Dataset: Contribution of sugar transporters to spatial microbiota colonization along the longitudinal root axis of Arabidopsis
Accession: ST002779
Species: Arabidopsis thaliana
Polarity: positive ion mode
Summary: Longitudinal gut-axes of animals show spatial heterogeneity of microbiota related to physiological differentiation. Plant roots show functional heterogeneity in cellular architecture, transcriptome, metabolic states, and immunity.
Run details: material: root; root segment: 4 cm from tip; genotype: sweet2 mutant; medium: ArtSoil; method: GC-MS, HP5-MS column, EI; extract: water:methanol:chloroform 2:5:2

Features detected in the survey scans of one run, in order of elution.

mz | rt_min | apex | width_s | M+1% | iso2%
146.1 | 8.57 | 2.2e3 | 3 | - | -
172.0 | 8.57 | 2.1e3 | 2 | - | -
262.1 | 8.57 | 5.3e3 | 2 | 25 | 16
259.0 | 8.57 | 3.7e3 | 1 | - | -
128.0 | 8.57 | 2.7e3 | 2 | - | -
189.0 | 8.57 | 2.1e3 | 2 | - | -
180.0 | 8.58 | 2.5e3 | 2 | - | -
240.0 | 8.60 | 4.2e3 | 2 | - | -
201.1 | 8.61 | 2.3e3 | 1 | - | -
142.1 | 8.61 | 4.7e3 | 2 | - | -
170.0 | 8.61 | 3.6e3 | 2 | - | -
86.0 | 8.61 | 3.5e3 | 2 | - | -
102.1 | 8.62 | 1.9e4 | 1 | - | -
232.1 | 8.62 | 1.7e4 | 1 | 28 | 10
100.0 | 8.62 | 9.7e3 | 1 | - | -
260.1 | 8.62 | 8.3e3 | 2 | 29 | 11
173.0 | 8.64 | 5.3e3 | 2 | - | -
128.0 | 8.64 | 4.0e3 | 3 | - | -
156.1 | 8.64 | 4.5e3 | 2 | - | -
204.1 | 8.65 | 1.6e4 | 2 | - | -
129.0 | 8.65 | 1.3e4 | 2 | - | -
217.1 | 8.65 | 7.3e3 | 1 | - | -
293.1 | 8.65 | 5.3e3 | 1 | 28 | -
97.0 | 8.65 | 2.2e3 | 3 | - | -
203.0 | 8.65 | 1.3e4 | 2 | - | -
101.0 | 8.65 | 8.5e3 | 2 | - | -
373.1 | 8.65 | 7.3e3 | 2 | 41 | 27
84.0 | 8.65 | 4.3e3 | 3 | - | -
88.0 | 8.65 | 3.5e3 | 2 | - | -
99.0 | 8.65 | 2.8e3 | 2 | - | -
87.0 | 8.65 | 1.8e4 | 2 | - | -
61.0 | 8.65 | 1.7e4 | 2 | 8 | 16
178.0 | 8.65 | 1.6e4 | 2 | - | -
107.0 | 8.65 | 1.6e4 | 2 | 12 | 23
118.0 | 8.65 | 1.4e4 | 2 | - | -
116.0 | 8.65 | 1.4e4 | 2 | - | -
71.1 | 8.65 | 1.3e4 | 2 | - | -
85.0 | 8.65 | 1.3e4 | 2 | - | -
89.0 | 8.65 | 1.3e4 | 2 | - | -
180.0 | 8.65 | 1.2e4 | 2 | - | -
